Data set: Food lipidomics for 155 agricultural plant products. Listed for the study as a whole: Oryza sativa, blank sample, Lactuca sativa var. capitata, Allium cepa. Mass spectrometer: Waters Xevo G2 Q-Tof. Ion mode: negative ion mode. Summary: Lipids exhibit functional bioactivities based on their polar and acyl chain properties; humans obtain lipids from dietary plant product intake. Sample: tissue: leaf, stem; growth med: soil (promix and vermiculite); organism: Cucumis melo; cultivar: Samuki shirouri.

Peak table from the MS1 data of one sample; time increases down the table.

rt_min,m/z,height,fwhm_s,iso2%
3.49,796.5231,4.7e2,10,-
3.50,767.4862,5.7e2,9,-
3.53,863.5876,3.4e2,11,-
3.65,718.4881,5.6e2,4,-
3.65,911.5783,5.2e2,8,-
3.68,837.5368,3.6e2,6,-
3.68,1485.0139,3.1e2,8,-
3.68,1505.9991,2.0e2,16,-
3.71,669.4406,6.5e2,10,-
3.71,769.5110,4.7e2,11,-
3.74,757.4789,3.2e2,11,-
3.77,100.9340,5.5e2,16,-
3.77,874.5310,4.7e2,13,-
3.80,848.5341,3.8e2,13,-
3.93,846.4284,3.8e2,14,-
3.93,850.5570,3.4e2,10,-
3.93,142.8823,2.4e2,19,-
3.96,1582.1123,3.7e2,13,-
3.96,697.4907,2.3e2,12,-
3.99,788.5482,5.6e2,14,-
3.99,1577.0952,4.6e2,8,-
3.99,846.5629,4.1e2,10,-
4.05,1497.0465,7.6e2,12,-
4.05,813.5151,5.9e2,10,-
4.05,734.5031,5.4e2,12,-
4.05,750.5379,4.6e2,15,-
4.05,1503.0650,3.7e2,12,-
4.09,915.6065,4.9e2,6,-
4.09,978.6064,4.2e2,5,-
4.09,671.4729,2.5e2,17,-
4.12,766.5356,7.0e2,8,-
4.12,865.5399,5.0e2,5,-
4.12,818.5511,2.1e2,11,-
4.13,854.5926,3.8e2,7,-
4.13,784.5139,3.1e2,6,-
4.13,144.8777,2.9e2,4,-
4.13,895.6658,2.5e2,4,-
4.14,866.5786,3.1e2,5,-
4.15,872.5620,6.4e2,8,-
4.15,967.5006,3.9e2,4,-
4.17,1560.1215,7.3e2,6,-
4.17,726.5133,6.2e2,8,-
4.19,691.4307,3.3e2,8,-
4.19,727.5062,2.6e2,8,-
4.22,1465.0519,6.6e2,10,-
4.27,773.5433,5.8e2,14,-
4.27,743.5413,4.2e2,17,-
4.27,848.4511,2.3e2,16,-
4.27,1527.0211,2.1e2,10,-
4.29,793.5474,7.2e2,7,-
4.29,1499.0696,6.6e2,6,-
4.29,949.4970,3.8e2,6,-
4.29,867.5827,2.1e2,10,-
4.31,1498.0945,7.5e2,6,-
4.31,954.6044,2.4e2,11,-
4.31,299.1982,2.4e2,11,-
4.32,1507.0780,7.5e2,6,-
4.32,792.5442,7.2e2,10,-
4.32,1508.1044,4.9e2,9,-
4.32,121.0411,2.0e2,10,-
4.34,866.5904,6.5e2,7,-
4.34,1535.1177,3.3e2,4,-
4.34,693.4644,2.4e2,8,-
4.36,1586.1376,3.3e2,9,-
4.36,932.6635,2.8e2,6,-
4.38,820.5475,5.3e2,7,-
4.38,144.8806,3.6e2,10,-
4.39,811.5563,5.4e2,5,-
4.39,775.5494,4.2e2,6,-
4.39,896.5732,3.3e2,6,-
4.39,443.3515,3.2e2,4,-
4.39,719.4793,2.0e2,7,-
4.40,669.4443,4.7e2,7,-
4.40,783.5462,3.0e2,4,-
4.40,1497.0996,2.3e2,8,-
4.43,791.5321,6.6e2,4,-
4.43,100.9338,6.5e2,13,-
4.43,827.5573,2.9e2,8,-
4.43,142.8816,2.2e2,12,-
4.44,687.5086,4.3e2,8,-
4.44,1588.1510,2.4e2,10,-
4.46,320.7179,2.9e2,6,-
4.46,671.4794,2.7e2,6,-
4.46,817.5946,2.6e2,15,-
4.48,1014.5386,7.3e2,9,-
4.48,1006.5233,6.6e2,3,-
4.48,199.8060,6.1e2,8,-
4.48,219.8443,5.7e2,5,-
4.48,1084.3762,4.3e2,6,-
4.48,983.5144,4.0e2,6,-
4.48,997.5180,3.9e2,5,-
4.48,976.5301,3.9e2,7,-
4.48,1048.5349,2.0e2,8,-
4.49,1094.3941,6.3e2,6,-
4.49,1028.5492,3.5e2,7,-
4.51,1037.5264,5.2e2,7,-
4.51,1085.3637,5.2e2,6,-
4.51,1054.4483,2.6e2,5,-
4.53,996.5159,7.0e2,3,-
4.53,995.5097,6.7e2,6,-
4.53,1020.5116,6.1e2,8,-
4.53,1015.5380,5.6e2,5,88
4.53,1045.5324,4.1e2,6,-
4.53,134.8933,2.3e2,8,-
4.53,998.5127,2.0e2,12,-
4.55,972.5164,6.1e2,8,-
4.55,975.5343,5.6e2,10,-
4.55,994.5272,4.7e2,5,-
4.56,801.5470,4.7e2,10,-
4.56,485.2865,2.6e2,7,-
4.56,1055.5608,1.9e2,7,-
4.58,806.5798,7.5e2,6,-
4.58,939.5498,6.2e2,5,-
4.58,671.4669,4.4e2,6,-
4.58,690.5246,3.5e2,4,-
4.58,824.5422,3.0e2,4,-
4.58,923.6419,3.0e2,5,-
4.58,697.4804,2.1e2,15,-
4.59,775.5548,7.1e2,4,-
4.59,740.5343,2.8e2,8,-
4.59,845.5845,2.5e2,6,-
4.61,872.5990,2.0e2,6,-
4.62,869.5993,5.2e2,9,-
4.62,868.5915,3.8e2,9,-
4.62,771.5798,2.5e2,10,-
4.62,851.5972,2.3e2,7,-
4.62,685.4833,2.2e2,9,-
4.64,965.6495,6.2e2,6,-
4.64,1528.1286,6.0e2,4,-
4.64,494.4651,4.4e2,6,-
4.67,770.5649,5.9e2,6,-
4.67,849.5756,2.4e2,6,-
4.68,770.5722,7.0e2,6,-
4.68,822.5536,6.4e2,11,-
4.68,792.5418,3.9e2,8,-
4.69,821.5715,5.9e2,7,-
4.69,823.5668,4.4e2,6,-
4.69,693.4441,4.0e2,15,-
4.69,106.0414,2.0e2,9,-
4.70,848.5774,5.5e2,4,-
4.70,944.5720,5.1e2,7,-
4.70,368.3621,4.0e2,6,-
4.70,136.0500,3.3e2,4,-
4.71,669.4495,6.0e2,17,-
4.71,695.4921,3.4e2,3,-
4.71,898.5960,3.3e2,6,-
4.71,826.5686,2.5e2,4,-
4.71,915.5565,2.0e2,6,-
4.72,812.5497,3.2e2,6,-
4.73,1022.5278,5.9e2,6,-
4.73,1020.5227,4.0e2,6,-
4.73,1012.5558,3.6e2,8,-
4.74,800.5378,5.5e2,4,-
4.74,1037.5489,3.8e2,7,-
4.74,1014.5085,2.6e2,7,-
4.76,1019.5037,6.2e2,5,-
4.76,219.8463,4.8e2,5,-
4.76,1005.5450,4.8e2,6,-
4.76,199.8032,4.7e2,6,-
4.76,1039.5590,3.4e2,5,-
4.76,1047.5318,2.6e2,4,-
4.76,1007.5307,2.6e2,5,-
4.76,1084.3589,2.2e2,5,-
4.76,255.8237,2.2e2,4,-
4.78,1011.5247,5.3e2,7,-
4.78,1063.4901,3.5e2,4,-
4.78,961.7054,2.3e2,3,-
4.78,980.4995,2.1e2,7,-
4.78,1059.5470,2.0e2,7,-
4.79,1021.5290,7.2e2,6,-
4.79,1028.5506,2.3e2,6,-
4.79,998.5061,2.2e2,4,-
4.80,625.4573,2.0e2,8,-
4.81,501.3992,5.2e2,4,-
4.81,635.4909,4.3e2,4,-
4.81,691.4340,3.3e2,21,-
4.82,741.5306,2.8e2,4,-
4.84,863.6685,2.0e2,5,-
4.85,844.5884,4.2e2,7,-
4.85,899.6672,4.0e2,4,-
4.85,820.5665,2.8e2,7,-
4.85,485.2862,2.2e2,6,-
4.85,320.7158,2.1e2,7,-
4.86,693.4605,4.0e2,6,-
4.86,134.0362,2.7e2,8,-
4.86,124.0535,2.4e2,13,-
4.86,1324.1370,2.2e2,5,-
4.87,670.4603,3.4e2,8,-
4.89,544.4498,5.6e2,3,-
4.89,471.3827,5.5e2,4,-
4.90,874.6094,3.0e2,9,-
4.90,672.4745,2.8e2,6,-
4.90,873.5926,2.6e2,7,-
4.90,106.0423,2.0e2,3,-
4.90,818.5555,3.0e2,2,-
4.91,829.5706,4.1e2,3,-
4.91,144.8791,3.4e2,6,-
4.91,821.5528,2.7e2,5,-
4.91,695.4564,2.4e2,3,-
4.91,101.9336,1.9e2,6,-
4.92,928.6474,5.5e2,9,-
4.92,137.0106,4.6e2,2,-
4.92,136.0490,2.8e2,5,-
4.92,564.2731,2.5e2,4,-
4.92,858.6160,2.4e2,4,-
4.93,744.5518,6.4e2,4,-
4.93,927.6235,4.8e2,4,-
4.93,825.5481,2.6e2,5,-
4.93,299.2059,2.4e2,5,-
4.94,671.4672,7.3e2,3,-
4.94,712.4886,2.3e2,7,-
4.94,130.0422,2.2e2,5,-
4.95,928.6296,5.0e2,4,-
4.95,744.6405,2.7e2,2,-
4.95,816.5823,2.0e2,3,-
4.96,381.3723,5.8e2,3,-
4.96,1000.5237,4.6e2,3,-
4.96,861.6227,3.2e2,3,-
4.96,845.6556,2.8e2,4,-
4.96,801.5493,4.0e2,8,-
4.96,564.2847,3.0e2,3,-
4.96,947.6064,2.8e2,5,-
4.96,796.6001,2.6e2,2,-
4.97,857.6191,5.9e2,4,-
4.97,693.4511,3.5e2,8,-
4.97,843.6229,7.4e2,3,-
4.97,927.4928,2.7e2,2,-
4.97,975.5234,2.0e2,2,-
4.97,566.2859,1.9e2,1,-
4.97,971.5164,3.6e2,1,-
4.97,219.8465,3.4e2,4,-
4.97,744.5507,2.6e2,1,-
4.98,828.5582,6.9e2,3,-
4.98,142.8854,2.9e2,2,-
4.98,823.5857,2.7e2,1,-
4.98,968.5156,2.5e2,2,-
4.98,822.5986,2.1e2,3,-
4.98,144.8800,6.5e2,1,-
4.98,450.3453,4.5e2,2,-
4.98,895.6072,2.6e2,3,-
4.99,987.4968,4.5e2,6,-
4.99,912.6831,4.3e2,4,-
4.99,805.5806,3.5e2,3,-
4.99,712.4997,2.0e2,2,-
4.99,106.0392,4.8e2,1,-
4.99,835.6065,3.5e2,2,-
4.99,798.6229,2.9e2,2,-
4.99,939.5197,2.2e2,2,-
4.99,876.6314,2.2e2,2,-
4.99,115.9151,2.1e2,2,-
4.99,1113.5096,2.0e2,3,-
4.99,827.5763,2.0e2,2,-
5.00,767.5614,7.6e2,3,-
5.00,1014.5283,4.0e2,3,-
5.00,822.5736,3.7e2,5,-
5.00,671.4725,7.3e2,4,-
5.00,996.7129,7.3e2,5,-
5.00,671.4649,6.4e2,10,-
5.00,1014.5129,6.1e2,3,-
5.00,1036.5453,2.4e2,2,-
5.01,462.3932,7.6e2,2,-
5.01,853.5972,3.2e2,3,-
5.01,440.4214,5.7e2,1,-
5.01,670.4522,4.6e2,4,-
5.01,1000.5048,3.3e2,3,-
5.01,463.4088,3.1e2,3,-
5.01,322.7180,2.8e2,3,-
5.01,221.8408,2.6e2,3,-
5.01,769.5611,2.4e2,3,-
5.01,849.6057,2.2e2,2,-
5.02,788.6174,4.8e2,2,-
5.02,803.5774,3.6e2,1,-
5.02,981.5397,2.9e2,3,-
5.02,886.6581,2.8e2,4,-
5.02,1111.5264,2.6e2,3,-
5.02,802.5600,6.0e2,7,-
5.02,946.5961,4.8e2,2,-
5.02,937.5343,4.6e2,3,-
5.02,107.0275,2.9e2,3,-
5.02,121.0399,2.5e2,3,-
5.02,797.6247,2.0e2,2,-
5.03,997.7177,4.8e2,5,-
5.03,847.5920,2.9e2,2,-
5.03,1111.4912,2.7e2,7,-
5.03,996.6965,6.3e2,3,-
5.03,952.5317,5.0e2,2,-
5.03,860.6282,3.6e2,2,-
5.03,692.4342,3.6e2,2,-
5.03,712.4902,2.1e2,2,-
5.03,696.4691,2.0e2,2,-
5.03,768.5654,7.0e2,5,-
5.03,1011.5575,4.7e2,2,-
5.03,1000.5250,3.5e2,2,-
5.04,159.9735,3.7e2,2,-
5.04,981.5196,3.6e2,3,-
5.04,1009.5356,3.5e2,3,-
5.05,951.5176,6.0e2,3,-
5.05,533.4302,3.4e2,2,-
5.05,101.9334,3.1e2,1,-
5.05,1006.5140,2.4e2,3,-
5.05,801.5419,2.4e2,4,-
5.05,783.5724,4.3e2,2,-
5.05,142.8819,3.3e2,3,-
5.05,697.4791,2.3e2,7,-
5.05,782.5665,5.1e2,2,-
5.05,982.5285,3.8e2,4,-
5.05,137.0059,2.1e2,6,-
5.06,990.6601,3.8e2,3,-
5.06,859.6206,3.5e2,2,-
5.06,1043.6884,4.6e2,3,-
5.06,110.0325,3.5e2,1,-
5.06,913.6853,3.4e2,3,-
5.06,916.6788,2.6e2,2,-
5.07,144.8792,6.9e2,1,-
5.07,544.4643,6.1e2,4,-
5.07,1011.5393,3.9e2,2,-
5.07,992.5483,2.2e2,1,-
5.07,772.5751,6.0e2,6,-
5.08,952.5190,5.5e2,8,-
5.08,1015.5233,3.9e2,4,-
5.08,800.5389,4.6e2,2,-
5.08,988.4836,2.8e2,2,-
5.08,942.6544,4.3e2,2,-
5.08,927.6206,4.2e2,4,-
5.08,873.5953,2.0e2,2,-
5.09,876.6746,6.6e2,1,-
5.09,440.4174,2.7e2,1,-
5.09,803.5743,2.4e2,2,-
5.09,115.9174,2.3e2,3,-
5.09,995.5328,2.7e2,2,-
5.09,1015.4967,2.1e2,2,-
5.10,299.2042,5.6e2,1,-
5.10,1013.5569,4.0e2,3,-
5.10,844.6119,2.3e2,2,-
5.10,219.8420,4.4e2,2,-
5.10,123.0586,2.2e2,3,-
5.10,1044.6932,2.0e2,2,-
5.11,956.5216,4.8e2,2,-
5.11,670.4570,4.3e2,3,-
5.11,1014.5230,4.2e2,1,-
5.11,951.5126,5.3e2,1,-
5.11,831.5980,4.0e2,4,-
5.11,983.5355,3.7e2,2,-
5.11,1001.5443,3.5e2,1,-
5.11,792.5239,2.4e2,2,-
5.11,585.4900,2.0e2,2,-
5.11,148.0510,2.0e2,3,-
5.12,691.4302,3.6e2,2,-
5.12,849.5984,2.6e2,3,-
5.12,650.3770,2.2e2,2,-
5.12,830.5870,5.5e2,2,-
5.12,832.6104,5.1e2,5,-
5.12,1012.5464,4.2e2,2,-
5.12,843.5888,3.8e2,3,-
5.12,201.7999,2.1e2,4,-
5.13,951.5009,4.6e2,1,-
5.13,841.5827,4.4e2,2,-
5.13,1067.4966,4.3e2,3,-
5.13,842.5967,5.5e2,4,-
5.13,767.5674,3.4e2,2,-
5.13,1008.5091,3.1e2,3,-
5.13,523.5011,2.9e2,2,-
5.13,831.5760,2.6e2,3,-
5.13,1022.5060,2.4e2,3,-
5.14,859.6245,3.8e2,2,-
5.14,1022.4836,2.9e2,4,-
5.14,996.5332,2.8e2,2,-
5.14,945.5108,2.6e2,2,-
5.14,162.8389,2.0e2,8,-
5.14,960.5055,3.8e2,3,-
5.14,1009.5499,3.3e2,3,-
5.14,1015.5148,3.0e2,4,-
5.14,961.5005,5.6e2,4,-
5.14,299.1983,3.7e2,1,-
5.14,1000.5138,3.0e2,3,-
5.14,257.8187,2.7e2,3,-
5.14,1010.5368,2.7e2,1,-
5.15,856.6126,4.9e2,2,-
5.15,134.0360,2.9e2,5,-
5.15,1013.5399,2.8e2,4,-
5.15,610.5635,6.7e2,5,-
5.15,1085.5079,4.8e2,2,-
5.15,995.5460,2.9e2,3,-
5.15,596.4515,2.6e2,2,-
5.15,130.0416,2.5e2,3,-
5.15,123.0548,2.0e2,5,-
5.16,1014.5035,5.7e2,4,-
5.16,439.4204,4.9e2,2,-
5.16,1111.5012,3.0e2,3,-
5.16,973.5454,2.3e2,2,-
5.16,1054.5371,2.1e2,1,-
5.16,611.5791,2.0e2,3,-
5.16,107.0234,2.0e2,2,-
5.16,879.6350,3.6e2,2,-
5.16,858.6328,6.4e2,5,-
5.16,693.4443,6.0e2,4,-
5.16,951.5154,4.4e2,3,-
5.16,121.0402,3.0e2,3,-
5.16,790.6295,2.1e2,3,-
5.17,959.5041,6.8e2,4,-
